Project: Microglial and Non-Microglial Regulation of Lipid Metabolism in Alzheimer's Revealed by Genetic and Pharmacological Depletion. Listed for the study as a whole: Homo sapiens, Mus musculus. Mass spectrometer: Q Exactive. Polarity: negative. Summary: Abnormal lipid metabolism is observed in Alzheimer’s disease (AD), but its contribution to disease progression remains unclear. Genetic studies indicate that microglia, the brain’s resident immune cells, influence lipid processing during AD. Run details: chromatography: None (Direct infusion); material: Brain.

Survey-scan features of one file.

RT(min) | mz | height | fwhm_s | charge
1.20 | 872.516 | 4.7e4 | 11 | -
1.20 | 720.952 | 4.7e4 | 3 | -
1.20 | 783.529 | 4.1e4 | 3 | -
1.21 | 988.924 | 5.3e4 | 7 | -
1.22 | 809.562 | 4.5e4 | 6 | -
1.23 | 524.296 | 5.2e4 | 5 | -
1.23 | 786.927 | 5.0e4 | 4 | -
1.23 | 904.513 | 4.7e4 | 6 | -
1.24 | 802.938 | 5.6e4 | 5 | -
1.24 | 518.970 | 5.6e4 | 6 | -
1.24 | 814.719 | 5.1e4 | 4 | -
1.24 | 879.497 | 4.4e4 | 4 | -
1.25 | 859.622 | 5.4e4 | 3 | -
1.26 | 781.473 | 6.4e4 | 13 | -
1.26 | 702.541 | 6.1e4 | 8 | -
1.26 | 594.960 | 5.4e4 | 8 | -
1.26 | 910.548 | 5.1e4 | 3 | -
1.26 | 727.634 | 4.8e4 | 7 | -
1.26 | 713.618 | 4.2e4 | 6 | -
1.27 | 718.529 | 6.3e4 | 5 | -
1.27 | 872.589 | 6.3e4 | 25 | -
1.27 | 618.963 | 6.1e4 | 12 | -
1.27 | 785.486 | 6.0e4 | 13 | -
1.27 | 597.426 | 5.9e4 | 3 | -
1.27 | 542.371 | 5.9e4 | 6 | -
1.27 | 819.547 | 5.6e4 | 5 | -
1.27 | 574.457 | 5.5e4 | 8 | -
1.27 | 662.535 | 5.4e4 | 9 | -
1.27 | 659.516 | 5.0e4 | 5 | -
1.27 | 877.623 | 4.7e4 | 9 | -
1.27 | 779.477 | 4.6e4 | 12 | -
1.28 | 606.886 | 6.0e4 | 8 | -
1.28 | 534.952 | 5.4e4 | 5 | -
1.28 | 800.562 | 5.3e4 | 11 | -
1.28 | 821.932 | 5.2e4 | 16 | -
1.29 | 850.567 | 4.8e4 | 8 | -
1.30 | 756.660 | 5.4e4 | 9 | -
1.30 | 830.624 | 4.6e4 | 16 | -
1.31 | 520.965 | 5.3e4 | 5 | -
1.32 | 718.535 | 5.7e4 | 9 | -
1.32 | 780.408 | 3.5e4 | 5 | -
1.33 | 570.962 | 5.2e4 | 4 | -
1.33 | 886.441 | 4.8e4 | 9 | -
1.33 | 785.486 | 6.1e4 | 5 | -
1.33 | 744.411 | 5.5e4 | 4 | -
1.33 | 861.593 | 4.9e4 | 7 | -
1.34 | 877.669 | 6.2e4 | 6 | -
1.34 | 631.485 | 5.7e4 | 5 | -
1.34 | 699.603 | 5.3e4 | 4 | -
1.34 | 836.940 | 5.2e4 | 4 | -
1.34 | 944.506 | 4.8e4 | 5 | -
1.34 | 751.426 | 4.6e4 | 7 | -
1.35 | 859.520 | 5.2e4 | 10 | -
1.35 | 876.582 | 4.9e4 | 6 | -
1.35 | 781.512 | 4.7e4 | 5 | -
1.35 | 851.493 | 4.1e4 | 8 | -
1.35 | 746.640 | 4.0e4 | 5 | -
1.36 | 817.612 | 5.8e4 | 27 | -
1.38 | 847.502 | 5.4e4 | 3 | -
1.38 | 884.445 | 5.3e4 | 10 | -
1.38 | 532.296 | 4.5e4 | 6 | -
1.39 | 805.471 | 5.0e4 | 9 | -
1.40 | 792.565 | 6.0e4 | 8 | -
1.40 | 662.535 | 5.6e4 | 2 | -
1.40 | 574.457 | 4.0e4 | 4 | -
1.40 | 806.499 | 3.9e4 | 3 | -
1.40 | 570.962 | 4.6e4 | 4 | -
1.41 | 809.933 | 5.4e4 | 3 | -
1.41 | 686.854 | 5.1e4 | 9 | -
1.41 | 597.426 | 4.9e4 | 9 | -
1.41 | 902.949 | 4.6e4 | 3 | -
1.44 | 736.947 | 6.4e4 | 16 | -
1.44 | 552.955 | 5.8e4 | 6 | -
1.44 | 552.972 | 5.4e4 | 6 | -
1.44 | 518.970 | 4.8e4 | 5 | -
1.44 | 672.878 | 4.4e4 | 2 | -
1.46 | 718.956 | 5.8e4 | 10 | -
1.46 | 786.927 | 5.8e4 | 6 | -
1.46 | 876.525 | 5.6e4 | 6 | -
1.46 | 720.856 | 5.2e4 | 5 | -
1.46 | 918.830 | 4.9e4 | 9 | -
1.46 | 818.933 | 4.3e4 | 5 | -
1.46 | 659.517 | 5.5e4 | 6 | -
1.46 | 946.577 | 5.2e4 | 17 | -
1.46 | 752.845 | 4.8e4 | 5 | -
1.46 | 560.451 | 4.5e4 | 5 | -
1.46 | 524.296 | 4.5e4 | 3 | -
1.46 | 744.624 | 3.9e4 | 5 | -
1.47 | 681.440 | 6.2e4 | 16 | -
1.47 | 895.483 | 6.1e4 | 10 | -
1.47 | 670.956 | 5.3e4 | 11 | -
1.47 | 800.562 | 5.1e4 | 10 | -
1.47 | 834.568 | 4.4e4 | 4 | -
1.48 | 721.500 | 5.9e4 | 12 | -
1.48 | 859.519 | 5.0e4 | 6 | -
1.48 | 790.592 | 5.0e4 | 4 | -
1.48 | 818.950 | 4.3e4 | 5 | -
1.50 | 836.923 | 5.5e4 | 9 | -
1.50 | 724.429 | 5.2e4 | 6 | -
1.51 | 660.445 | 4.0e4 | 6 | -
1.52 | 744.411 | 5.6e4 | 14 | -
1.52 | 681.500 | 3.8e4 | 4 | -
1.53 | 643.444 | 5.4e4 | 10 | -
1.53 | 689.481 | 4.3e4 | 4 | -
1.53 | 884.444 | 4.7e4 | 4 | -
1.53 | 545.318 | 4.1e4 | 4 | -
1.54 | 895.576 | 5.2e4 | 3 | -
1.55 | 501.963 | 5.9e4 | 11 | -
1.55 | 856.534 | 5.5e4 | 5 | -
1.55 | 923.608 | 5.1e4 | 7 | -
1.55 | 518.970 | 4.6e4 | 5 | -
1.56 | 832.514 | 6.2e4 | 10 | -
1.56 | 781.557 | 6.2e4 | 5 | -
1.56 | 818.950 | 5.4e4 | 13 | -
1.56 | 546.311 | 4.9e4 | 8 | -
1.56 | 958.935 | 4.7e4 | 4 | -
1.57 | 903.601 | 5.7e4 | 27 | -
1.58 | 602.968 | 5.1e4 | 6 | -
1.59 | 908.637 | 6.4e4 | 15 | -
1.59 | 566.951 | 5.6e4 | 4 | -
1.60 | 560.451 | 5.9e4 | 5 | -
1.60 | 718.533 | 5.9e4 | 7 | -
1.60 | 754.493 | 5.8e4 | 10 | -
1.60 | 532.296 | 5.2e4 | 10 | -
1.60 | 876.525 | 5.1e4 | 3 | -
1.60 | 898.485 | 5.4e4 | 23 | -
1.60 | 662.535 | 5.2e4 | 8 | -
1.60 | 818.579 | 4.2e4 | 5 | -
1.61 | 724.429 | 5.7e4 | 18 | -
1.61 | 944.507 | 5.5e4 | 3 | -
1.61 | 946.577 | 4.3e4 | 7 | -
1.63 | 872.589 | 6.3e4 | 5 | -
1.63 | 700.597 | 5.7e4 | 8 | -
1.63 | 884.941 | 5.6e4 | 13 | -
1.63 | 802.938 | 5.0e4 | 9 | -
1.64 | 872.634 | 5.5e4 | 30 | -
1.64 | 552.972 | 5.2e4 | 8 | -
1.64 | 755.941 | 5.2e4 | 10 | -
1.64 | 958.935 | 4.9e4 | 8 | -
1.64 | 751.425 | 4.8e4 | 4 | -
1.64 | 524.296 | 4.3e4 | 4 | -
1.65 | 895.577 | 5.7e4 | 4 | -
1.65 | 814.719 | 5.7e4 | 14 | -
1.65 | 730.563 | 5.0e4 | 6 | -
1.65 | 851.493 | 4.8e4 | 6 | -
1.65 | 691.941 | 3.9e4 | 2 | -
1.66 | 577.260 | 6.3e4 | 4 | -
1.66 | 620.958 | 5.9e4 | 31 | -
1.66 | 660.445 | 5.4e4 | 5 | -
1.66 | 724.522 | 5.2e4 | 5 | -
1.66 | 656.572 | 5.0e4 | 9 | -
1.66 | 872.516 | 4.9e4 | 6 | -
1.66 | 783.529 | 4.0e4 | 4 | -
1.67 | 880.610 | 5.0e4 | 3 | -
1.67 | 805.471 | 6.0e4 | 7 | -
1.67 | 672.877 | 5.0e4 | 8 | -
1.67 | 918.830 | 3.9e4 | 3 | -
1.68 | 817.612 | 6.2e4 | 28 | -
1.68 | 894.939 | 5.2e4 | 14 | -
1.68 | 781.512 | 4.2e4 | 4 | -
1.70 | 836.940 | 5.4e4 | 8 | -
1.70 | 702.962 | 4.7e4 | 5 | -
1.74 | 832.514 | 6.1e4 | 8 | -
1.74 | 534.952 | 5.5e4 | 7 | -
1.74 | 546.311 | 5.4e4 | 4 | -
1.74 | 776.477 | 4.9e4 | 4 | -
1.74 | 903.602 | 4.6e4 | 3 | -
1.74 | 770.949 | 4.1e4 | 4 | -
1.74 | 670.955 | 5.0e4 | 7 | -
1.75 | 684.584 | 6.4e4 | 23 | -
1.75 | 545.318 | 6.3e4 | 5 | -
1.75 | 872.589 | 6.2e4 | 10 | -
1.75 | 916.506 | 5.1e4 | 21 | -
1.75 | 626.525 | 5.0e4 | 4 | -
1.76 | 752.556 | 6.0e4 | 24 | -
1.76 | 819.547 | 5.9e4 | 8 | -
1.76 | 734.952 | 5.2e4 | 9 | -
1.76 | 579.445 | 4.6e4 | 4 | -
1.76 | 821.465 | 4.4e4 | 3 | -
1.77 | 618.963 | 6.4e4 | 54 | -
1.77 | 769.499 | 5.3e4 | 7 | -
1.78 | 908.637 | 4.4e4 | 4 | -
1.79 | 577.260 | 5.5e4 | 12 | -
1.79 | 833.502 | 4.8e4 | 7 | -
1.79 | 904.514 | 4.6e4 | 4 | -
1.80 | 524.296 | 6.1e4 | 9 | -
1.80 | 691.941 | 6.0e4 | 5 | -
1.80 | 558.952 | 5.9e4 | 14 | -
1.80 | 859.621 | 5.1e4 | 12 | -
1.81 | 851.608 | 5.1e4 | 7 | -
1.81 | 779.477 | 4.2e4 | 10 | -
1.81 | 781.556 | 5.8e4 | 15 | -
1.81 | 818.950 | 4.8e4 | 6 | -
1.81 | 684.603 | 4.7e4 | 8 | -
1.81 | 660.445 | 4.2e4 | 6 | -
1.82 | 726.452 | 6.2e4 | 8 | -
1.82 | 681.440 | 5.9e4 | 12 | -
1.82 | 751.425 | 4.7e4 | 5 | -
1.82 | 641.945 | 4.7e4 | 3 | -
1.85 | 702.541 | 6.0e4 | 4 | -
1.85 | 510.455 | 4.9e4 | 5 | -
1.86 | 781.512 | 6.1e4 | 9 | -
1.86 | 760.483 | 5.5e4 | 4 | -
1.87 | 532.295 | 4.7e4 | 5 | -
1.87 | 919.596 | 4.3e4 | 4 | -
1.88 | 884.444 | 5.6e4 | 5 | -
1.88 | 558.330 | 5.0e4 | 5 | -
1.88 | 805.471 | 4.4e4 | 4 | -
1.88 | 792.564 | 6.1e4 | 3 | -
1.88 | 700.597 | 5.0e4 | 7 | -
1.89 | 608.949 | 6.3e4 | 9 | -
1.89 | 895.577 | 6.0e4 | 6 | -
1.89 | 718.528 | 5.5e4 | 8 | -
1.89 | 818.933 | 5.0e4 | 9 | -
1.89 | 903.601 | 4.9e4 | 6 | -
1.89 | 579.445 | 4.7e4 | 4 | -
1.89 | 670.955 | 4.3e4 | 8 | -
1.90 | 781.473 | 5.9e4 | 26 | -
1.90 | 876.582 | 5.9e4 | 5 | -
1.90 | 801.480 | 5.7e4 | 6 | -
1.90 | 752.556 | 5.6e4 | 6 | -
1.90 | 836.940 | 5.6e4 | 8 | -
1.91 | 858.654 | 6.1e4 | 4 | -
1.91 | 617.944 | 5.8e4 | 5 | -
1.91 | 510.377 | 5.5e4 | 12 | -
1.91 | 525.956 | 5.4e4 | 6 | -
1.91 | 877.668 | 5.2e4 | 8 | -
1.91 | 859.519 | 5.0e4 | 5 | -
1.91 | 783.529 | 4.7e4 | 3 | -
1.91 | 780.408 | 4.0e4 | 4 | -
1.94 | 894.940 | 5.8e4 | 4 | -
1.94 | 570.946 | 3.5e4 | 3 | -
1.94 | 942.942 | 5.7e4 | 6 | -
1.94 | 784.948 | 4.2e4 | 4 | -
1.94 | 734.951 | 4.1e4 | 4 | -
1.94 | 702.945 | 3.7e4 | 3 | -
1.94 | 794.946 | 3.7e4 | 3 | -
1.95 | 971.920 | 5.2e4 | 3 | -
1.95 | 560.400 | 5.1e4 | 3 | -
1.96 | 552.955 | 5.5e4 | 20 | -
1.96 | 552.972 | 5.5e4 | 5 | -
1.96 | 542.372 | 5.3e4 | 8 | -
1.96 | 836.923 | 5.0e4 | 2 | -
1.96 | 690.962 | 4.4e4 | 2 | -
1.96 | 501.963 | 4.4e4 | 3 | -
1.96 | 884.941 | 4.1e4 | 4 | -
1.96 | 744.950 | 3.1e4 | 3 | -
1.96 | 542.967 | 3.0e4 | 2 | -
1.97 | 755.941 | 5.1e4 | 6 | -
1.98 | 684.584 | 5.9e4 | 10 | -
1.98 | 769.498 | 4.8e4 | 3 | -
1.99 | 958.936 | 4.0e4 | 6 | -
2.00 | 850.567 | 6.1e4 | 9 | -
2.00 | 903.601 | 5.9e4 | 10 | -
2.00 | 946.577 | 5.7e4 | 7 | -
2.00 | 938.928 | 5.6e4 | 5 | -
2.00 | 546.311 | 5.5e4 | 5 | -
2.00 | 842.586 | 5.2e4 | 3 | -
2.00 | 730.562 | 4.5e4 | 5 | -
2.01 | 532.296 | 5.6e4 | 4 | -
2.01 | 858.654 | 4.8e4 | 5 | -
2.01 | 834.570 | 4.1e4 | 4 | -
2.01 | 801.481 | 4.2e4 | 3 | -
2.01 | 655.504 | 3.8e4 | 4 | -
2.02 | 524.296 | 5.2e4 | 5 | -
2.02 | 814.719 | 4.6e4 | 6 | -
2.02 | 626.525 | 4.0e4 | 4 | -
2.03 | 902.949 | 6.4e4 | 12 | -
2.03 | 721.500 | 6.2e4 | 5 | -
2.03 | 702.962 | 5.7e4 | 6 | -
2.03 | 746.555 | 5.2e4 | 3 | -
2.03 | 805.471 | 4.9e4 | 8 | -
2.03 | 923.608 | 4.6e4 | 3 | -
2.03 | 685.587 | 4.3e4 | 5 | -
2.04 | 830.624 | 5.3e4 | 5 | -
2.04 | 843.626 | 4.9e4 | 5 | -
2.05 | 877.623 | 6.0e4 | 7 | -
2.05 | 916.506 | 5.4e4 | 9 | -
2.05 | 884.444 | 4.9e4 | 7 | 2
2.05 | 877.668 | 4.9e4 | 4 | -
2.05 | 802.938 | 4.9e4 | 11 | -
2.05 | 906.593 | 4.6e4 | 4 | -
2.05 | 836.940 | 4.5e4 | 5 | -
2.06 | 575.944 | 5.4e4 | 7 | -
2.06 | 904.514 | 4.5e4 | 6 | -
2.08 | 577.260 | 5.9e4 | 12 | -
2.08 | 620.958 | 5.5e4 | 20 | -
2.08 | 681.500 | 4.9e4 | 4 | -
2.09 | 836.469 | 5.8e4 | 9 | -
2.09 | 910.549 | 5.3e4 | 5 | -
2.10 | 861.592 | 6.0e4 | 10 | -
2.10 | 776.433 | 6.0e4 | 3 | -
2.10 | 608.949 | 5.5e4 | 5 | -
2.11 | 834.568 | 4.7e4 | 9 | -
2.12 | 681.440 | 6.4e4 | 24 | -
2.12 | 631.485 | 5.3e4 | 6 | -
2.12 | 741.938 | 5.2e4 | 5 | -
2.12 | 528.447 | 4.6e4 | 8 | -
2.13 | 730.562 | 4.7e4 | 2 | -
2.14 | 630.537 | 4.7e4 | 4 | -
2.15 | 958.935 | 5.8e4 | 5 | -
2.15 | 783.529 | 4.7e4 | 8 | -
2.18 | 693.441 | 5.9e4 | 10 | -
2.18 | 785.486 | 5.7e4 | 4 | -
2.18 | 602.968 | 5.3e4 | 5 | -
2.18 | 809.562 | 4.1e4 | 4 | -
2.18 | 802.937 | 3.8e4 | 3 | -
2.19 | 836.922 | 5.3e4 | 7 | -
2.19 | 946.577 | 5.0e4 | 6 | -
2.19 | 975.917 | 4.6e4 | 4 | -
2.20 | 684.583 | 5.4e4 | 9 | -
2.22 | 839.635 | 6.1e4 | 31 | -
2.22 | 878.518 | 5.6e4 | 18 | -
2.22 | 670.956 | 4.3e4 | 8 | -
2.24 | 792.565 | 6.2e4 | 3 | -
2.24 | 942.941 | 6.2e4 | 7 | -
2.24 | 832.541 | 4.8e4 | 4 | -
2.26 | 652.964 | 4.3e4 | 3 | -
2.27 | 809.933 | 6.2e4 | 8 | -
2.27 | 610.448 | 5.8e4 | 6 | -
2.27 | 518.970 | 5.7e4 | 24 | -
2.27 | 903.601 | 5.4e4 | 10 | -
2.27 | 809.587 | 4.5e4 | 7 | -
2.27 | 511.370 | 4.5e4 | 6 | -
2.28 | 916.506 | 6.3e4 | 3 | -
2.28 | 606.886 | 5.6e4 | 16 | -
2.29 | 758.931 | 6.2e4 | 10 | -
2.29 | 884.444 | 6.1e4 | 4 | 2
2.29 | 570.962 | 6.0e4 | 6 | -
2.29 | 528.447 | 5.3e4 | 6 | -
2.29 | 918.830 | 5.3e4 | 5 | -
2.29 | 898.485 | 4.8e4 | 6 | -
2.29 | 720.952 | 4.6e4 | 5 | -
2.29 | 814.719 | 4.0e4 | 4 | -
2.30 | 510.377 | 6.1e4 | 14 | -
2.30 | 785.486 | 5.9e4 | 14 | -
2.30 | 944.936 | 4.9e4 | 8 | -
2.31 | 619.285 | 4.9e4 | 12 | -
2.33 | 636.953 | 5.8e4 | 5 | -
2.33 | 861.592 | 5.8e4 | 8 | -
2.33 | 570.946 | 4.4e4 | 4 | -
2.34 | 768.456 | 4.8e4 | 12 | -
2.35 | 755.941 | 6.0e4 | 23 | -
2.35 | 801.481 | 5.5e4 | 15 | -
2.35 | 845.606 | 5.5e4 | 3 | -
2.35 | 751.425 | 4.5e4 | 13 | -
2.35 | 991.913 | 4.2e4 | 4 | -
2.36 | 910.549 | 5.6e4 | 9 | -
2.37 | 858.655 | 6.4e4 | 9 | -
2.37 | 524.296 | 6.3e4 | 12 | -
2.37 | 558.403 | 6.2e4 | 13 | -
2.37 | 769.499 | 5.9e4 | 14 | -
2.37 | 754.493 | 5.8e4 | 13 | -
2.37 | 916.506 | 5.6e4 | 3 | -
2.37 | 880.609 | 5.6e4 | 4 | -
2.37 | 779.477 | 5.4e4 | 13 | -
2.37 | 659.517 | 5.1e4 | 10 | -
2.37 | 525.957 | 5.0e4 | 5 | -
2.38 | 887.843 | 4.7e4 | 7 | -
2.40 | 834.568 | 6.1e4 | 13 | -
2.40 | 872.633 | 6.1e4 | 23 | -
2.40 | 792.565 | 5.7e4 | 9 | -
2.40 | 658.946 | 5.5e4 | 5 | -
2.41 | 752.555 | 5.6e4 | 14 | -
2.41 | 851.609 | 5.3e4 | 7 | -
2.42 | 884.444 | 6.1e4 | 6 | -
2.42 | 781.556 | 5.7e4 | 6 | -
2.42 | 681.440 | 6.2e4 | 4 | -
2.42 | 878.518 | 6.1e4 | 5 | -
2.42 | 781.512 | 5.5e4 | 10 | -
2.42 | 747.432 | 5.0e4 | 8 | -
2.42 | 877.623 | 5.0e4 | 6 | -
2.43 | 738.386 | 6.3e4 | 5 | -
2.43 | 610.448 | 5.6e4 | 5 | -
2.43 | 726.452 | 5.4e4 | 5 | -
2.43 | 859.622 | 5.1e4 | 5 | -
2.44 | 810.538 | 5.9e4 | 4 | -
2.44 | 780.408 | 5.0e4 | 6 | -
2.44 | 991.913 | 4.7e4 | 3 | -
2.46 | 781.473 | 5.5e4 | 7 | -
2.46 | 776.433 | 4.9e4 | 5 | -
2.48 | 809.933 | 5.5e4 | 10 | -
2.48 | 528.447 | 5.3e4 | 7 | -
2.48 | 820.602 | 5.2e4 | 4 | -
2.48 | 760.483 | 4.1e4 | 3 | -
2.49 | 684.583 | 6.4e4 | 12 | -
2.49 | 633.501 | 6.3e4 | 21 | -
2.50 | 770.949 | 6.0e4 | 12 | -
2.50 | 818.950 | 5.9e4 | 17 | -
2.50 | 886.938 | 5.7e4 | 6 | -
2.50 | 884.941 | 5.7e4 | 18 | -
2.50 | 938.929 | 5.0e4 | 15 | -
2.50 | 961.934 | 4.2e4 | 4 | -
2.50 | 792.951 | 4.1e4 | 6 | -
2.51 | 602.968 | 6.1e4 | 7 | -
2.51 | 606.886 | 5.9e4 | 17 | -
2.51 | 570.946 | 5.1e4 | 12 | -
2.51 | 582.434 | 4.7e4 | 13 | -
2.51 | 510.377 | 4.7e4 | 5 | -
2.51 | 655.948 | 4.6e4 | 6 | -
